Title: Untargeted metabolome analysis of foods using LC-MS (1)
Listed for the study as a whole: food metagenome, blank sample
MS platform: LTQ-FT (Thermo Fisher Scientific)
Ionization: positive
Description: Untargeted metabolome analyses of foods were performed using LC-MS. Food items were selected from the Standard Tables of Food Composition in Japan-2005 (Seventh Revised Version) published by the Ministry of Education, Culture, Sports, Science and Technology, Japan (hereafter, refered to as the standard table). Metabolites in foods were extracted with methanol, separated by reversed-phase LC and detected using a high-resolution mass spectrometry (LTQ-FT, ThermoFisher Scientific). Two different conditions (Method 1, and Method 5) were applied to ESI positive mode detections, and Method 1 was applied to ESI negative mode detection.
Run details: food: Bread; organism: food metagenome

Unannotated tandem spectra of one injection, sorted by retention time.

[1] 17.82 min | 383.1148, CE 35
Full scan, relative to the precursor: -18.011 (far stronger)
strong (>30%): 203.0766
medium (5-30%): 263.9258 275.0522 276.7257 293.0497 302.0203 336.8491 364.9981
weak (<5%): 146.0481 195.1564 202.0330 251.1500 253.0411 265.1704 295.0470 299.2544 323.8933 347.0592

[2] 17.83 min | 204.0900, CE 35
strong (>30%): 114.0027 143.9452 145.0169 167.9789 185.9677
medium (5-30%): 125.9444 126.9740 137.9813 149.9853 156.0106 186.9343
weak (<5%): 109.9670 139.8782 163.0346 191.9708

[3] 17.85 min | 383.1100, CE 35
strong (>30%): 203.0678
medium (5-30%): 264.7166 293.0762 364.9142
weak (<5%): 136.8744 267.2052 284.1117 292.3523 295.1064 323.2835 345.2694 347.1140

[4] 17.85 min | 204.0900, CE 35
strong (>30%): 113.9562 125.8568 143.9501 167.9495 186.0784
medium (5-30%): 95.9390 126.9955 137.9921 144.9537 155.9598 186.9761
weak (<5%): 59.9307 96.9711 124.1629 149.8348 162.1206 163.0195 183.0415

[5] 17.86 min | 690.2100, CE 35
strong (>30%): 509.2312 527.2567 528.2767 629.3016
medium (5-30%): 347.2729 365.1581 510.2853 630.4106
weak (<5%): 366.0640 631.3371 654.2110 671.2846

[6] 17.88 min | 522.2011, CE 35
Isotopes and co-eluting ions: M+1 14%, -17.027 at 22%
strong (>30%): 324.9384 486.6760
medium (5-30%): 342.7894 450.9301 504.0262 504.7575
weak (<5%): 223.0683 288.9819 432.8964 441.7886 461.3715

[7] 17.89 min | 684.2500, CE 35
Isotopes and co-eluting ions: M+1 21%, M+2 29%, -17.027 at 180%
strong (>30%): 428.9540 504.0966 575.7070 635.3675 636.1076

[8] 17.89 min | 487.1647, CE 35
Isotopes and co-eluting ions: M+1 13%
strong (>30%): 244.1619 325.1497 451.4630 468.9630
medium (5-30%): 247.1541 271.0920 288.8854 306.8818 337.2074 349.0672 355.2674 365.3122 367.0198 368.8939 376.0970 397.2717 429.1756
weak (<5%): 439.2213

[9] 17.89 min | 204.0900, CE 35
strong (>30%): 113.9159 168.0331 186.0775
medium (5-30%): 95.9070 125.8616 137.9958 143.9584 145.0261 149.9295
weak (<5%): 161.9354 162.9015 173.8451 187.0330

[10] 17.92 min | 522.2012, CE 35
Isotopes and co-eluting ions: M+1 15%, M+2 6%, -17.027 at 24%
strong (>30%): 324.9279 486.8117 504.7549
medium (5-30%): 342.1517 343.0489 485.9798
weak (<5%): 180.1063 431.5201 503.7698

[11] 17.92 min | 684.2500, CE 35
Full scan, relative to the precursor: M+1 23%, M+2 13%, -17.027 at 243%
strong (>30%): 342.5215 578.7086

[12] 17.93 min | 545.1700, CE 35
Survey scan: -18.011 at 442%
strong (>30%): 365.2196
medium (5-30%): 299.1225 321.3046
weak (<5%): 415.0414 527.5440

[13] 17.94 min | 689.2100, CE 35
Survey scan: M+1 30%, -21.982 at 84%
strong (>30%): 509.2365 527.3312 629.3815
medium (5-30%): 347.2238 365.1345 569.1766 671.2727
weak (<5%): 510.2535 528.3630 599.0569 630.3829

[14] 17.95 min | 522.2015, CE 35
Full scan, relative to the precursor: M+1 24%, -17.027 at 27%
strong (>30%): 325.1342 486.2394 486.8508 504.7188
medium (5-30%): 342.7151 437.0320 440.1365 505.3515
weak (<5%): 341.8318 441.7670 451.0938 460.2839 501.9882

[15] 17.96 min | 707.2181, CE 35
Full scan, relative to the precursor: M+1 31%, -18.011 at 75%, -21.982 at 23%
strong (>30%): 365.2606
medium (5-30%): 366.2395 650.1436
weak (<5%): 545.3839

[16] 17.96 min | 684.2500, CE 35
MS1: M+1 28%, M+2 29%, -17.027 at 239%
strong (>30%): 325.2750 417.2263 598.9984 667.2384

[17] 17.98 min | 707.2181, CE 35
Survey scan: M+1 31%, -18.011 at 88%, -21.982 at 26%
strong (>30%): 365.1535

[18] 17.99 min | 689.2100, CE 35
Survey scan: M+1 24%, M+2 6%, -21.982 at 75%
strong (>30%): 347.2001 509.3405 527.2486 629.3803
medium (5-30%): 365.0949 671.2201
weak (<5%): 348.1485 467.3659 551.3687 569.0110 630.3288

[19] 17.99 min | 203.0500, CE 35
strong (>30%): 142.8323 185.0427
medium (5-30%): 112.9352 156.9208 160.9538 174.9642
weak (<5%): 107.0175 108.9571 180.0352 185.8904

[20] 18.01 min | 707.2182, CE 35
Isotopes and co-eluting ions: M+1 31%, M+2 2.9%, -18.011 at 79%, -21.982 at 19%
strong (>30%): 365.1974
weak (<5%): 629.3965

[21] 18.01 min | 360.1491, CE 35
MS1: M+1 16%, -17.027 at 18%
strong (>30%): 324.9304
medium (5-30%): 342.0350 342.9854
weak (<5%): 162.9480 288.8653

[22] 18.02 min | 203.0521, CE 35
strong (>30%): 143.3089 184.9656
medium (5-30%): 112.9375 172.8372

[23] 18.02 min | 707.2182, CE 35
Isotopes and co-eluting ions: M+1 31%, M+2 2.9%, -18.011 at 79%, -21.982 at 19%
strong (>30%): 365.2287 366.2462
medium (5-30%): 574.9608 647.8878 689.4218

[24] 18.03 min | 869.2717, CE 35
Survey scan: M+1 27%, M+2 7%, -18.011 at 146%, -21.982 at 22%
strong (>30%): 365.3427 707.3257
medium (5-30%): 376.2059

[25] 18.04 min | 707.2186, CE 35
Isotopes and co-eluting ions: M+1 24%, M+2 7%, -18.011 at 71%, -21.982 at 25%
strong (>30%): 365.1962
medium (5-30%): 242.9182
weak (<5%): 383.1391

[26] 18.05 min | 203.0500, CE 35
strong (>30%): 113.0377 142.9584 184.9544
medium (5-30%): 110.9248 155.0315 157.0081 160.9342 175.0104

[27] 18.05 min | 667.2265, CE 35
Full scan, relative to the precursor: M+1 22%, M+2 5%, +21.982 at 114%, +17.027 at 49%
strong (>30%): 429.2393 527.4756
medium (5-30%): 313.2784 325.0566 328.0198 505.4206 547.2886 551.4373 594.4158 648.9318

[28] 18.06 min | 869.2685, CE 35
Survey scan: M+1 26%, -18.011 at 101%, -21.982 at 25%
strong (>30%): 275.2987 706.6187 707.2817 721.6632 831.2619 851.1124
medium (5-30%): 269.7369 525.5214

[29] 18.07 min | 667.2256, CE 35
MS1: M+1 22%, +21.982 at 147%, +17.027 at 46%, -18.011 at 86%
strong (>30%): 325.3787 432.7486 486.9569 527.4942 592.8476 604.4617
medium (5-30%): 428.8936

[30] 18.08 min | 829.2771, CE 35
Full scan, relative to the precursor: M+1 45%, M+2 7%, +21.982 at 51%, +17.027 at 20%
strong (>30%): 591.9988 755.8307 811.0935
medium (5-30%): 547.4955 773.2690

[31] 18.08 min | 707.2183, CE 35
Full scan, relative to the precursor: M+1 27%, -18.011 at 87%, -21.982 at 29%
strong (>30%): 365.2537
medium (5-30%): 366.2736 661.6924

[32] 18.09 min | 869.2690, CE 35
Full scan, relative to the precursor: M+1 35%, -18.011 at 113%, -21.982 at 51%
strong (>30%): 413.0121 527.3113 707.6548 743.3627 797.2647
medium (5-30%): 510.3538 717.4167

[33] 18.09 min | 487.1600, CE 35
strong (>30%): 324.9528 367.2589 448.5489 469.0285
medium (5-30%): 162.8297 307.0001 351.3183 368.7811 467.2543

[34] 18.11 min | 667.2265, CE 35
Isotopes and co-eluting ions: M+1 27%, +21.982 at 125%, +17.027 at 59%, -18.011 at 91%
strong (>30%): 429.2368 486.0537 648.1406 649.1407
medium (5-30%): 408.3463 527.3599

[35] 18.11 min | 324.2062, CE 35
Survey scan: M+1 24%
strong (>30%): 268.1755

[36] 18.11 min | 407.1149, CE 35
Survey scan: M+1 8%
strong (>30%): 347.0657 389.2138
medium (5-30%): 203.0062 244.9722 287.1469 316.9834 348.1196
weak (<5%): 325.6887 390.2170

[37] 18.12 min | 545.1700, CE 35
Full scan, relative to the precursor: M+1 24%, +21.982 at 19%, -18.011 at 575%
strong (>30%): 365.1816 509.2142
medium (5-30%): 457.4640 536.3864

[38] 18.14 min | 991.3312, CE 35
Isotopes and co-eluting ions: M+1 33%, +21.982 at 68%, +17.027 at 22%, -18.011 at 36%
strong (>30%): 469.5124
medium (5-30%): 649.4438 887.7198 896.2031 924.3116 929.0149 955.0044 972.8226

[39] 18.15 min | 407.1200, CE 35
strong (>30%): 347.1764 389.1443
medium (5-30%): 203.1177 287.3410
weak (<5%): 226.9062 289.1974 348.3643 377.2462

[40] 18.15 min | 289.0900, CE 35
strong (>30%): 189.0547 271.0722 280.0602
medium (5-30%): 253.0406 258.9201
weak (<5%): 130.9775 145.0074 162.9681 171.1169 174.9815 177.1025 189.9812 210.0009 211.0191 223.1172 242.7806 260.9450 271.7238

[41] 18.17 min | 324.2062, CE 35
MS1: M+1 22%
strong (>30%): 268.1857

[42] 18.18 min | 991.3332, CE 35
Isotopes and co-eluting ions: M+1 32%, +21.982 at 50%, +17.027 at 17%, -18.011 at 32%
strong (>30%): 388.2183

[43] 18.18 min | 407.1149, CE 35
strong (>30%): 347.2277 389.1896
medium (5-30%): 202.8843 287.1609
weak (<5%): 251.2436 273.0573 347.9744

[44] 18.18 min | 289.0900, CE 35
strong (>30%): 189.0865 271.1001 280.0814
medium (5-30%): 104.9718 126.8431 145.0953 199.0835 208.1765 261.1121
weak (<5%): 167.9090 242.9384 261.8910 272.1203

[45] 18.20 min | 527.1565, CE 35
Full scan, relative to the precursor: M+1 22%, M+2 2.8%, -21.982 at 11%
strong (>30%): 347.2139 365.1710
medium (5-30%): 467.2132 509.1802
weak (<5%): 468.1797

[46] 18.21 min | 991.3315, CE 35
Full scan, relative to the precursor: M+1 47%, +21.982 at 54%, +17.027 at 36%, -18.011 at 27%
strong (>30%): 475.4722 945.8857
medium (5-30%): 759.2411

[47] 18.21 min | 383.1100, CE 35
strong (>30%): 203.0863
medium (5-30%): 239.0388 263.0646 264.9800 292.9565 364.7379 365.4062
weak (<5%): 323.1030 337.0375 342.0045 347.0922 363.3191

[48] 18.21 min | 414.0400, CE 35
strong (>30%): 324.0387
medium (5-30%): 294.0679 301.2303 302.2565 396.1152
weak (<5%): 189.0656 190.0589 352.4285 355.0175 378.0168 395.3851

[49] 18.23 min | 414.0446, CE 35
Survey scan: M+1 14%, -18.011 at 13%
strong (>30%): 301.0779 324.0820
medium (5-30%): 170.8484 188.7939 294.0013 302.1606 383.9357 395.4064 396.1471
weak (<5%): 240.0452 260.2903 335.7009 378.0260

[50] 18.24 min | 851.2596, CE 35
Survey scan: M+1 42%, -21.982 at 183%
strong (>30%): 671.3393 689.3984
medium (5-30%): 509.3175 527.3527 791.4727 792.4623
weak (<5%): 284.2832 347.1586 467.2850 731.4034

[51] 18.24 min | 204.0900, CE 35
strong (>30%): 168.0014 186.0468
medium (5-30%): 84.8867 113.9461 125.9349 137.8886 143.9057 150.0651 155.9940
weak (<5%): 60.0203 144.9982 162.0021 184.9767 186.9199

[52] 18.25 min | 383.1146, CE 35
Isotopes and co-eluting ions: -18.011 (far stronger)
strong (>30%): 202.9855
medium (5-30%): 263.9904 292.8979 365.1546
weak (<5%): 182.9459 262.8461 313.2668 323.0916 339.4191 355.2430 364.0996

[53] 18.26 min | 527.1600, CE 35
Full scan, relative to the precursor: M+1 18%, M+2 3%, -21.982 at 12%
strong (>30%): 347.1056 365.1641
medium (5-30%): 467.3008 509.1989
weak (<5%): 185.0849 366.3168

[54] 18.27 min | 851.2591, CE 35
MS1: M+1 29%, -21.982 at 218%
strong (>30%): 689.4213
medium (5-30%): 347.2185 509.3999 527.2394 671.4570 791.5039 792.3642
weak (<5%): 365.2308 510.5182 526.5888 528.0613 629.2952 630.2448 690.3347 731.6122 833.5748

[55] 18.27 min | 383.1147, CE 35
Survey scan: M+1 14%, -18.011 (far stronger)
strong (>30%): 203.0303
medium (5-30%): 264.8994 292.9630 336.9252 365.1825 376.2342
weak (<5%): 204.9804 344.1610 353.9738 366.2884

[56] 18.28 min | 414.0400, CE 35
strong (>30%): 301.2440 323.9455
medium (5-30%): 222.9557 294.0213 298.8399 365.8864 378.0356 396.2464
weak (<5%): 302.1937 306.0665 310.2004 311.9745 322.0880 354.3016 395.3026

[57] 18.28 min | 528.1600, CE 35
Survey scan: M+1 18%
strong (>30%): 347.1570 365.1523 366.1957
medium (5-30%): 467.2428 509.1827 510.2422
weak (<5%): 305.0864 348.2317 349.2004 367.2253 468.1984

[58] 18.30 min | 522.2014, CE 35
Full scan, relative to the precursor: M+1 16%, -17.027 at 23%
strong (>30%): 324.8631 486.7280
medium (5-30%): 288.9251 324.0952 343.1005 348.2130 487.3693 502.7045 504.4545 505.3660
weak (<5%): 485.7659

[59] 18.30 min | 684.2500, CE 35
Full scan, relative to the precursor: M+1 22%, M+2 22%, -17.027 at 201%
strong (>30%): 403.3270 420.3926 436.2986 486.8130 523.2713 528.5612 557.2477 646.1307 648.8896 666.9600
medium (5-30%): 377.3900 445.2650

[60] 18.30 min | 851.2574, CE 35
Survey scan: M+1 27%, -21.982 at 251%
strong (>30%): 689.3122 791.3272
medium (5-30%): 347.0040 509.1813 527.4210 671.3157 792.2299
weak (<5%): 467.4514 690.0193 833.4339

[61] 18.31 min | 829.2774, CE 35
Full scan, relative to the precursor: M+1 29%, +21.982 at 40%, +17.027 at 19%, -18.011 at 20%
strong (>30%): 305.3529 419.3599 812.1212
medium (5-30%): 538.7501

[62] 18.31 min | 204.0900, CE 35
strong (>30%): 113.9725 126.0246 143.9351 155.9574 168.0437 186.0134
medium (5-30%): 95.9724 137.9668 144.9126 149.8221 158.0926 162.0810 183.0526 186.8690
weak (<5%): 83.9742 84.9188 126.9646 142.0460 162.9930

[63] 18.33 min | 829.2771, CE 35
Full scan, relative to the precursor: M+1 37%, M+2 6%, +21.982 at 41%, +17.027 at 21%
strong (>30%): 250.7576 486.6735 648.8047 710.9384 757.0355 810.4761
medium (5-30%): 387.4755
